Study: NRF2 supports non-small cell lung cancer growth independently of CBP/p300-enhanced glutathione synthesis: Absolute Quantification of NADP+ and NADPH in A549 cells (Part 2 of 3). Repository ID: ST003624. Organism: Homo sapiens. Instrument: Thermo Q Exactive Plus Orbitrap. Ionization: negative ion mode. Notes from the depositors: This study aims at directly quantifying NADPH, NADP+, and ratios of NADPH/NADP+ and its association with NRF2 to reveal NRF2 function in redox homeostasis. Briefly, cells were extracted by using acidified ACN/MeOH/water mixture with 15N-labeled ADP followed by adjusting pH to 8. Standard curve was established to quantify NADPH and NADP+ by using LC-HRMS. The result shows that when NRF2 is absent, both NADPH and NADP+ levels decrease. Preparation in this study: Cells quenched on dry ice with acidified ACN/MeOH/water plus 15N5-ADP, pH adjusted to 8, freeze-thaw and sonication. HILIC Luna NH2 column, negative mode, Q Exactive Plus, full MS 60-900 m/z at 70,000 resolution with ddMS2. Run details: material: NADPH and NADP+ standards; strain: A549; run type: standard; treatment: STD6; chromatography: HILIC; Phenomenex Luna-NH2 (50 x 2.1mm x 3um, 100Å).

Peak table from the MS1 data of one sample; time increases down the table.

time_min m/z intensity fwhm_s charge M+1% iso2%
0.75 306.085 5.4e4 7 - - -
0.75 103.040 4.9e4 9 - - -
0.75 87.045 3.6e4 8 - - -
0.75 149.046 2.6e4 4 - - -
0.76 78.919 9.4e4 10 - - -
0.76 172.070 5.4e4 6 - - -
0.76 118.970 3.6e4 17 - - -
0.76 214.914 3.4e4 3 - - -
0.76 98.025 2.8e4 17 - - -
0.76 217.036 4.7e4 3 - - -
0.76 216.973 3.9e4 2 - - -
0.76 143.992 3.5e4 15 - - -
0.76 196.903 3.0e4 4 - - -
0.77 83.025 5.7e5 3 - - -
0.77 665.916 3.9e4 4 - - -
0.77 110.958 3.6e4 7 - - -
0.77 192.911 3.3e4 4 - - -
0.77 161.046 3.2e4 4 - - -
0.77 174.112 3.0e4 14 - - -
0.78 210.062 3.2e4 6 - - -
0.78 200.110 4.2e4 4 - - -
0.78 530.999 3.2e4 5 - - -
0.79 132.996 2.9e4 5 - - -
0.79 165.041 2.9e4 6 - - -
0.79 172.096 4.8e5 30 - - -
0.79 305.082 2.4e5 8 - - -
0.79 650.980 9.5e4 18 - - -
0.79 247.041 7.5e4 8 - - -
0.79 128.010 3.1e4 19 - - -
0.79 144.025 3.0e4 10 - - -
0.80 73.030 5.8e5 3 1 5 -
0.80 526.966 4.4e4 6 - - -
0.80 252.151 4.4e4 8 - - -
0.80 690.972 3.1e4 19 - - -
0.80 808.969 4.3e4 9 - - -
0.80 214.146 3.5e4 3 - - -
0.80 114.934 3.2e4 1 - - -
0.81 569.981 3.1e4 9 - - -
0.81 172.101 9.7e4 19 - - -
0.82 73.030 5.9e5 3 - - -
